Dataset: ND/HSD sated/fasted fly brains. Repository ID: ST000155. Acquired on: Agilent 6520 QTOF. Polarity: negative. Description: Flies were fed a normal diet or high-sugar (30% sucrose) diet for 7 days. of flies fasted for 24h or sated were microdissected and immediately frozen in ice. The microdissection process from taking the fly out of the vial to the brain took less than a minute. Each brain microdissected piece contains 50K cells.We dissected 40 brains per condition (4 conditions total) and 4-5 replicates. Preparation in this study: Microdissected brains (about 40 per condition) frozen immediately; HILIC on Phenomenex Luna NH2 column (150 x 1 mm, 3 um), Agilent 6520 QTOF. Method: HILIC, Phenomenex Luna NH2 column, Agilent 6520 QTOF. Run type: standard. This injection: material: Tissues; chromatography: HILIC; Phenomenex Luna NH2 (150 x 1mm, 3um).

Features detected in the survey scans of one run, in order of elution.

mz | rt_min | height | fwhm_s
491.796 | 27.62 | 5.2e2 | 9
173.077 | 27.63 | 1.1e3 | 52
186.976 | 27.63 | 9.6e2 | 11
430.974 | 27.63 | 5.2e2 | 15
595.786 | 27.65 | 1.3e3 | 9
561.805 | 27.67 | 7.0e2 | 24
735.765 | 27.67 | 6.0e2 | 47
631.793 | 27.67 | 5.7e2 | 34
632.792 | 27.67 | 5.4e2 | 28
431.835 | 27.68 | 8.5e2 | 64
544.841 | 27.68 | 8.1e2 | 10
150.939 | 27.68 | 7.9e2 | 7
708.774 | 27.68 | 7.1e2 | 24
134.971 | 27.68 | 5.7e2 | 27
630.798 | 27.70 | 8.9e2 | 38
614.783 | 27.70 | 8.8e2 | 84
683.793 | 27.70 | 5.9e2 | 31
247.050 | 27.72 | 5.5e2 | 11
551.813 | 27.73 | 9.1e2 | 7
313.908 | 27.73 | 7.5e2 | 33
212.917 | 27.73 | 6.7e2 | 4
374.855 | 27.73 | 6.2e2 | 7
683.785 | 27.73 | 6.1e2 | 22
319.889 | 27.73 | 5.7e2 | 41
864.732 | 27.73 | 5.5e2 | 46
353.857 | 27.75 | 1.2e3 | 67
209.067 | 27.75 | 6.2e2 | 55
276.882 | 27.75 | 5.5e2 | 27
249.158 | 27.75 | 5.4e2 | 9
150.936 | 27.77 | 8.6e2 | 11
521.842 | 27.77 | 5.4e2 | 47
595.778 | 27.78 | 1.1e3 | 6
881.024 | 27.78 | 5.3e2 | 19
640.780 | 27.80 | 8.6e2 | 41
177.040 | 27.80 | 7.4e2 | 29
285.100 | 27.82 | 9.3e2 | 18
551.822 | 27.82 | 7.2e2 | 10
434.970 | 27.82 | 7.0e2 | 22
289.910 | 27.82 | 6.8e2 | 18
176.982 | 27.82 | 5.7e2 | 11
211.926 | 27.82 | 5.7e2 | 12
416.272 | 27.83 | 8.0e2 | 9
416.265 | 27.85 | 6.2e2 | 9
198.953 | 27.85 | 5.1e2 | 10
630.795 | 27.87 | 8.7e2 | 21
193.053 | 27.87 | 6.6e2 | 19
275.883 | 27.87 | 5.3e2 | 7
330.913 | 27.88 | 1.0e3 | 58
595.788 | 27.88 | 9.8e2 | 7
209.934 | 27.88 | 9.3e2 | 54
502.837 | 27.88 | 8.1e2 | 67
621.820 | 27.88 | 6.0e2 | 16
285.051 | 27.90 | 7.4e2 | 4
289.908 | 27.90 | 7.0e2 | 4
726.781 | 27.90 | 6.5e2 | 12
657.792 | 27.92 | 1.0e3 | 93
708.768 | 27.92 | 5.6e2 | 14
657.796 | 27.93 | 8.2e2 | 14
276.930 | 27.95 | 7.1e2 | 35
478.837 | 27.97 | 9.2e2 | 62
560.803 | 27.97 | 7.8e2 | 24
120.039 | 27.97 | 6.6e2 | 20
621.826 | 27.97 | 6.3e2 | 51
630.790 | 27.97 | 6.3e2 | 11
374.851 | 27.98 | 6.4e2 | 13
311.904 | 28.00 | 1.2e3 | 9
134.973 | 28.00 | 6.7e2 | 21
233.044 | 28.02 | 7.6e2 | 8
141.018 | 28.02 | 5.3e2 | 12
956.971 | 28.05 | 8.6e2 | 13
655.792 | 28.05 | 8.5e2 | 25
354.860 | 28.05 | 7.8e2 | 13
551.817 | 28.05 | 7.8e2 | 58
291.086 | 28.07 | 7.6e2 | 13
1030.014 | 28.07 | 7.5e2 | 64
673.752 | 28.07 | 5.5e2 | 16
272.879 | 28.08 | 7.2e2 | 29
276.926 | 28.08 | 5.9e2 | 12
340.895 | 28.08 | 5.8e2 | 16
275.880 | 28.08 | 5.6e2 | 18
439.116 | 28.08 | 5.4e2 | 14
186.973 | 28.10 | 1.1e3 | 77
734.768 | 28.10 | 6.9e2 | 39
544.842 | 28.10 | 5.9e2 | 12
984.001 | 28.13 | 6.8e2 | 24
276.880 | 28.13 | 5.6e2 | 6
371.868 | 28.15 | 1.1e3 | 78
176.931 | 28.15 | 8.0e2 | 24
168.963 | 28.15 | 6.6e2 | 34
614.781 | 28.15 | 6.5e2 | 32
499.845 | 28.17 | 1.2e3 | 15
260.921 | 28.17 | 1.2e3 | 14
212.914 | 28.17 | 9.2e2 | 14
254.905 | 28.17 | 7.2e2 | 4
330.979 | 28.17 | 5.2e2 | 12
551.805 | 28.18 | 7.2e2 | 11
484.880 | 28.18 | 5.4e2 | 11
416.268 | 28.20 | 6.8e2 | 27
640.786 | 28.20 | 5.5e2 | 7
314.904 | 28.22 | 1.1e3 | 29
682.787 | 28.22 | 9.1e2 | 21
152.931 | 28.22 | 8.7e2 | 26
195.035 | 28.22 | 5.4e2 | 33
442.868 | 28.23 | 9.5e2 | 31
537.803 | 28.23 | 8.5e2 | 13
272.884 | 28.23 | 7.5e2 | 18
400.860 | 28.23 | 7.3e2 | 51
366.885 | 28.23 | 6.4e2 | 20
155.061 | 28.23 | 6.4e2 | 97
311.906 | 28.25 | 1.3e3 | 48
209.936 | 28.25 | 7.3e2 | 13
120.038 | 28.25 | 6.0e2 | 6
432.835 | 28.25 | 5.8e2 | 47
726.787 | 28.25 | 5.2e2 | 23
596.792 | 28.27 | 1.0e3 | 9
956.969 | 28.28 | 8.6e2 | 7
253.020 | 28.28 | 7.9e2 | 52
268.153 | 28.28 | 5.4e2 | 7
276.929 | 28.30 | 7.5e2 | 23
655.783 | 28.30 | 7.4e2 | 12
997.008 | 28.30 | 5.8e2 | 26
554.816 | 28.32 | 1.1e3 | 163
372.866 | 28.32 | 9.3e2 | 64
198.952 | 28.32 | 5.8e2 | 25
314.900 | 28.33 | 1.0e3 | 13
716.756 | 28.33 | 6.0e2 | 44
491.805 | 28.33 | 5.7e2 | 21
209.065 | 28.33 | 5.5e2 | 10
192.069 | 28.33 | 5.2e2 | 5
413.872 | 28.35 | 1.3e3 | 10
417.074 | 28.35 | 8.3e2 | 21
434.968 | 28.35 | 6.4e2 | 27
330.918 | 28.38 | 1.0e3 | 11
379.910 | 28.38 | 8.2e2 | 18
166.021 | 28.38 | 6.4e2 | 9
708.773 | 28.38 | 6.0e2 | 52
141.014 | 28.38 | 5.4e2 | 23
285.100 | 28.40 | 1.0e3 | 34
289.908 | 28.40 | 6.0e2 | 26
630.793 | 28.42 | 7.8e2 | 43
735.767 | 28.42 | 5.3e2 | 7
192.906 | 28.43 | 1.1e3 | 9
177.037 | 28.43 | 6.0e2 | 9
499.843 | 28.45 | 1.2e3 | 29
211.924 | 28.47 | 5.6e2 | 9
439.113 | 28.47 | 5.4e2 | 16
416.872 | 28.48 | 1.2e3 | 118
374.855 | 28.48 | 7.3e2 | 58
356.845 | 28.48 | 5.4e2 | 19
209.069 | 28.52 | 6.0e2 | 11
209.936 | 28.53 | 7.8e2 | 22
683.796 | 28.53 | 5.9e2 | 8
285.051 | 28.55 | 1.0e3 | 11
227.203 | 28.55 | 7.9e2 | 31
560.806 | 28.55 | 7.3e2 | 35
581.813 | 28.57 | 5.7e2 | 45
247.053 | 28.57 | 5.1e2 | 9
174.059 | 28.58 | 8.5e2 | 25
639.782 | 28.60 | 8.7e2 | 50
330.914 | 28.60 | 8.7e2 | 8
399.860 | 28.60 | 8.1e2 | 7
554.821 | 28.60 | 7.6e2 | 10
195.031 | 28.62 | 6.1e2 | 20
319.888 | 28.62 | 5.6e2 | 16
690.757 | 28.62 | 5.1e2 | 12
260.920 | 28.63 | 9.4e2 | 61
499.839 | 28.63 | 9.2e2 | 10
553.815 | 28.65 | 8.9e2 | 9
516.798 | 28.65 | 8.5e2 | 31
366.886 | 28.65 | 7.2e2 | 9
212.914 | 28.65 | 7.0e2 | 7
683.786 | 28.65 | 5.9e2 | 33
122.033 | 28.67 | 6.8e2 | 14
291.085 | 28.67 | 6.6e2 | 12
700.794 | 28.67 | 5.3e2 | 32
502.832 | 28.68 | 6.4e2 | 16
1015.980 | 28.68 | 5.5e2 | 8
150.938 | 28.70 | 1.0e3 | 11
173.076 | 28.70 | 8.0e2 | 12
637.785 | 28.70 | 7.2e2 | 80
137.935 | 28.70 | 6.5e2 | 12
233.045 | 28.72 | 9.8e2 | 14
596.808 | 28.72 | 8.2e2 | 10
116.999 | 28.72 | 5.9e2 | 45
380.906 | 28.73 | 1.3e3 | 75
596.799 | 28.73 | 9.0e2 | 16
193.057 | 28.73 | 7.6e2 | 15
143.108 | 28.75 | 1.1e3 | 53
314.903 | 28.75 | 9.4e2 | 83
682.791 | 28.75 | 8.5e2 | 31
640.780 | 28.75 | 8.5e2 | 29
199.171 | 28.75 | 6.1e2 | 35
196.905 | 28.77 | 1.1e3 | 37
494.956 | 28.77 | 5.4e2 | 19
595.782 | 28.78 | 1.2e3 | 18
287.910 | 28.78 | 8.3e2 | 17
268.156 | 28.78 | 5.9e2 | 35
356.846 | 28.78 | 5.3e2 | 26
171.139 | 28.82 | 1.3e3 | 100
554.814 | 28.82 | 8.3e2 | 13
272.883 | 28.82 | 5.9e2 | 20
247.051 | 28.82 | 5.3e2 | 7
554.817 | 28.83 | 7.6e2 | 53
658.792 | 28.83 | 6.8e2 | 41
198.954 | 28.83 | 6.3e2 | 24
152.931 | 28.85 | 8.0e2 | 46
312.978 | 28.85 | 5.6e2 | 10
294.887 | 28.87 | 1.3e3 | 11
501.834 | 28.87 | 8.4e2 | 5
173.075 | 28.87 | 7.4e2 | 9
233.041 | 28.87 | 7.0e2 | 11
313.907 | 28.87 | 5.8e2 | 12
174.057 | 28.88 | 6.6e2 | 9
253.021 | 28.90 | 7.3e2 | 24
254.907 | 28.92 | 7.3e2 | 12
672.755 | 28.92 | 6.2e2 | 48
690.760 | 28.92 | 5.2e2 | 38
413.857 | 28.93 | 1.2e3 | 7
283.266 | 28.93 | 1.0e3 | 26
293.177 | 28.93 | 8.5e2 | 43
138.939 | 28.93 | 7.6e2 | 23
193.053 | 28.93 | 7.1e2 | 16
176.930 | 28.93 | 6.7e2 | 11
520.847 | 28.95 | 1.2e3 | 64
150.936 | 28.95 | 1.0e3 | 35
353.858 | 28.95 | 9.2e2 | 84
432.830 | 28.95 | 5.8e2 | 13
640.773 | 28.95 | 5.6e2 | 6
212.917 | 28.97 | 7.6e2 | 18
551.816 | 28.97 | 5.2e2 | 6
596.809 | 28.98 | 9.6e2 | 19
683.793 | 28.98 | 5.8e2 | 14
177.041 | 29.00 | 9.7e2 | 17
655.794 | 29.00 | 8.9e2 | 77
614.785 | 29.00 | 6.4e2 | 25
285.049 | 29.02 | 9.4e2 | 17
516.802 | 29.02 | 7.9e2 | 32
734.769 | 29.02 | 6.9e2 | 32
256.237 | 29.02 | 6.5e2 | 8
339.903 | 29.02 | 6.2e2 | 14
291.088 | 29.02 | 5.8e2 | 8
501.839 | 29.03 | 8.5e2 | 70
193.055 | 29.03 | 7.1e2 | 11
192.068 | 29.03 | 5.7e2 | 38
270.935 | 29.03 | 5.6e2 | 10
330.982 | 29.03 | 5.6e2 | 7
212.914 | 29.05 | 6.5e2 | 15
235.181 | 29.07 | 1.3e3 | 98
413.822 | 29.07 | 1.2e3 | 14
595.791 | 29.07 | 7.5e2 | 4
366.883 | 29.07 | 6.2e2 | 6
431.834 | 29.07 | 5.4e2 | 22
195.032 | 29.08 | 6.1e2 | 15
502.835 | 29.08 | 5.6e2 | 17
499.842 | 29.10 | 1.2e3 | 47
560.805 | 29.12 | 8.9e2 | 76
434.970 | 29.12 | 6.0e2 | 40
551.813 | 29.12 | 5.6e2 | 8
198.953 | 29.12 | 5.2e2 | 5
272.880 | 29.13 | 6.1e2 | 14
399.866 | 29.15 | 1.2e3 | 58
682.788 | 29.15 | 8.4e2 | 32
613.785 | 29.15 | 6.1e2 | 63
700.799 | 29.15 | 5.4e2 | 26
400.856 | 29.15 | 5.2e2 | 7
399.861 | 29.17 | 1.0e3 | 17
339.896 | 29.18 | 9.3e2 | 28
114.926 | 29.18 | 9.2e2 | 67
356.995 | 29.18 | 9.0e2 | 101
193.053 | 29.20 | 7.5e2 | 15
691.975 | 29.22 | 9.9e2 | 76
285.048 | 29.22 | 8.8e2 | 5
356.849 | 29.22 | 5.7e2 | 7
432.835 | 29.22 | 5.7e2 | 15
580.814 | 29.23 | 1.2e3 | 98
266.151 | 29.23 | 6.5e2 | 59
272.876 | 29.23 | 6.0e2 | 14
623.824 | 29.23 | 5.1e2 | 8
259.920 | 29.25 | 1.2e3 | 33
596.799 | 29.25 | 8.2e2 | 7
276.932 | 29.25 | 6.3e2 | 17
436.087 | 29.25 | 5.5e2 | 9
227.200 | 29.27 | 8.4e2 | 7
371.868 | 29.27 | 7.7e2 | 21
379.909 | 29.27 | 7.4e2 | 32
212.919 | 29.27 | 7.3e2 | 8
176.930 | 29.27 | 5.6e2 | 13
311.906 | 29.28 | 1.2e3 | 77
520.847 | 29.28 | 9.9e2 | 133
417.075 | 29.28 | 6.9e2 | 16
253.023 | 29.28 | 6.1e2 | 15
256.237 | 29.28 | 5.6e2 | 30
354.853 | 29.30 | 8.9e2 | 21
640.780 | 29.30 | 6.2e2 | 40
655.785 | 29.32 | 6.0e2 | 9
439.113 | 29.32 | 5.5e2 | 42
198.955 | 29.32 | 5.2e2 | 6
209.932 | 29.33 | 7.6e2 | 5
120.039 | 29.33 | 7.5e2 | 36
212.916 | 29.33 | 6.2e2 | 6
374.858 | 29.33 | 5.6e2 | 16
537.807 | 29.35 | 9.5e2 | 117
356.992 | 29.37 | 1.1e3 | 17
379.905 | 29.37 | 5.4e2 | 16
272.881 | 29.38 | 6.9e2 | 63
596.794 | 29.40 | 7.3e2 | 7
459.831 | 29.40 | 5.8e2 | 19
637.790 | 29.40 | 5.3e2 | 15
268.153 | 29.42 | 5.3e2 | 11
285.100 | 29.43 | 9.0e2 | 5
209.937 | 29.43 | 5.6e2 | 11
196.904 | 29.45 | 8.6e2 | 20
984.001 | 29.45 | 6.5e2 | 16
176.933 | 29.45 | 5.9e2 | 9
1042.035 | 29.45 | 5.5e2 | 25
171.136 | 29.47 | 9.4e2 | 10
478.837 | 29.47 | 7.0e2 | 13
983.991 | 29.47 | 6.6e2 | 16
374.851 | 29.48 | 7.6e2 | 15
516.801 | 29.50 | 5.8e2 | 13
266.148 | 29.50 | 5.2e2 | 13
186.974 | 29.52 | 1.2e3 | 42
137.937 | 29.52 | 8.5e2 | 41
233.042 | 29.52 | 7.6e2 | 21
502.837 | 29.52 | 7.3e2 | 11
212.916 | 29.52 | 6.1e2 | 4
399.863 | 29.53 | 9.7e2 | 84
168.962 | 29.53 | 6.1e2 | 62
195.030 | 29.53 | 5.9e2 | 6
287.913 | 29.55 | 7.7e2 | 13
212.073 | 29.55 | 5.4e2 | 34
177.042 | 29.57 | 1.1e3 | 18
173.075 | 29.57 | 7.9e2 | 17
152.930 | 29.57 | 6.2e2 | 9
287.911 | 29.58 | 1.1e3 | 98
319.887 | 29.58 | 5.2e2 | 49
285.099 | 29.60 | 1.3e3 | 15
199.171 | 29.60 | 8.1e2 | 42
595.789 | 29.60 | 7.9e2 | 21
209.067 | 29.60 | 5.4e2 | 5
459.828 | 29.60 | 5.3e2 | 27
380.904 | 29.62 | 1.1e3 | 29
227.202 | 29.62 | 7.9e2 | 25
356.996 | 29.62 | 7.4e2 | 7
1015.982 | 29.62 | 6.5e2 | 26
312.983 | 29.62 | 5.7e2 | 17
683.786 | 29.62 | 5.1e2 | 51
657.788 | 29.63 | 7.8e2 | 23
417.072 | 29.63 | 5.4e2 | 12
760.768 | 29.65 | 6.6e2 | 57
413.859 | 29.67 | 1.1e3 | 12
364.893 | 29.68 | 8.2e2 | 7
354.856 | 29.68 | 8.1e2 | 96
439.876 | 29.70 | 1.2e3 | 42
983.992 | 29.70 | 1.2e3 | 12
293.176 | 29.70 | 7.3e2 | 24
371.871 | 29.70 | 6.8e2 | 12
478.833 | 29.70 | 6.3e2 | 8
807.985 | 29.70 | 6.0e2 | 9
275.882 | 29.70 | 5.8e2 | 10
114.927 | 29.72 | 9.8e2 | 57
253.021 | 29.72 | 8.7e2 | 47
98.953 | 29.72 | 7.5e2 | 59
554.814 | 29.72 | 6.9e2 | 11
254.907 | 29.72 | 6.6e2 | 80
337.062 | 29.72 | 5.8e2 | 14
637.787 | 29.72 | 5.6e2 | 10
622.822 | 29.73 | 7.1e2 | 70
657.793 | 29.73 | 6.8e2 | 29
502.832 | 29.73 | 6.2e2 | 10
285.048 | 29.75 | 1.3e3 | 74
260.918 | 29.75 | 8.0e2 | 53
434.968 | 29.75 | 6.1e2 | 22
150.936 | 29.77 | 1.0e3 | 56
499.842 | 29.77 | 9.9e2 | 56
152.933 | 29.77 | 7.0e2 | 10
141.016 | 29.77 | 5.2e2 | 23
173.077 | 29.78 | 7.1e2 | 58
681.791 | 29.78 | 6.7e2 | 38
289.908 | 29.78 | 5.4e2 | 37
196.904 | 29.80 | 1.0e3 | 31
366.886 | 29.82 | 6.3e2 | 49
209.069 | 29.83 | 7.0e2 | 21
174.059 | 29.85 | 7.6e2 | 27
155.061 | 29.85 | 5.6e2 | 20
214.912 | 29.87 | 1.2e3 | 17
596.803 | 29.88 | 1.0e3 | 22
434.973 | 29.88 | 7.2e2 | 41
176.931 | 29.88 | 7.0e2 | 28
247.051 | 29.88 | 6.8e2 | 20
209.933 | 29.88 | 6.5e2 | 35
630.793 | 29.88 | 5.4e2 | 51
658.796 | 29.90 | 5.7e2 | 15
233.045 | 29.92 | 9.0e2 | 8
312.982 | 29.92 | 6.1e2 | 11
129.093 | 29.92 | 5.4e2 | 26
120.039 | 29.93 | 7.1e2 | 12
293.178 | 29.93 | 5.3e2 | 12
983.998 | 29.95 | 9.8e2 | 37
358.880 | 29.95 | 8.6e2 | 17
